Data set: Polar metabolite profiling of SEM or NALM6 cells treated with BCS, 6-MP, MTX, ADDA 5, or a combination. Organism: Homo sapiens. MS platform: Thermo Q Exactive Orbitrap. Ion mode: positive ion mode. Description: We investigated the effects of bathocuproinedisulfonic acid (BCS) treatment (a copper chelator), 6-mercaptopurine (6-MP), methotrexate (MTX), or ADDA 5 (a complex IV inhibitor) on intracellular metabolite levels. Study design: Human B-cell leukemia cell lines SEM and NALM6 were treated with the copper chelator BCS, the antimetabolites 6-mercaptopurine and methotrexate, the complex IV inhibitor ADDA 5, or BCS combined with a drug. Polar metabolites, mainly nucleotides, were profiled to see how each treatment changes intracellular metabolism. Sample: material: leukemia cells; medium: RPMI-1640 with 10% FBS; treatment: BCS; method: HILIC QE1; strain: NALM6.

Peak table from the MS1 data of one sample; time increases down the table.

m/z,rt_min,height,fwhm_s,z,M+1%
316.066,4.75,2.7e5,18,-,-
206.066,4.75,2.6e5,30,-,-
202.108,4.75,2.5e5,16,-,-
132.098,4.75,2.5e5,17,-,-
317.097,4.75,2.3e5,58,-,-
228.134,4.75,2.0e5,16,-,-
394.070,4.75,1.9e5,11,-,-
188.091,4.75,1.9e5,21,-,-
144.081,4.75,1.8e5,38,-,-
274.075,4.75,1.8e5,26,-,-
200.055,4.75,1.5e5,16,-,-
217.118,4.75,1.4e5,14,-,-
112.087,4.75,1.4e5,37,-,-
181.060,4.75,1.3e5,40,-,-
138.115,4.77,5.3e5,38,-,-
178.108,4.77,2.8e5,19,-,-
132.096,4.77,2.6e5,11,-,-
196.119,4.77,2.6e5,19,-,-
239.012,4.77,8.7e4,13,-,-
369.092,4.80,2.8e5,30,-,-
277.102,4.80,2.2e5,21,-,-
147.055,4.80,1.1e5,24,-,-
258.060,4.80,9.2e4,18,-,-
207.076,4.83,6.5e5,19,-,-
460.042,4.83,4.6e5,13,-,-
244.093,4.83,3.9e5,32,-,-
299.123,4.83,3.4e5,26,-,-
285.107,4.83,2.5e5,29,-,-
103.050,4.83,2.4e5,13,-,-
154.061,4.83,2.3e5,32,-,-
317.134,4.83,1.9e5,30,-,-
350.080,4.83,1.9e5,19,-,-
526.022,4.83,1.8e5,11,-,-
196.108,4.83,1.6e5,30,-,-
166.071,4.83,1.4e5,45,-,-
290.240,4.83,1.3e5,69,-,-
522.251,4.83,1.3e5,74,-,-
769.555,4.83,1.2e5,38,-,-
366.187,4.83,1.2e5,6,-,-
190.097,4.83,1.1e5,14,-,-
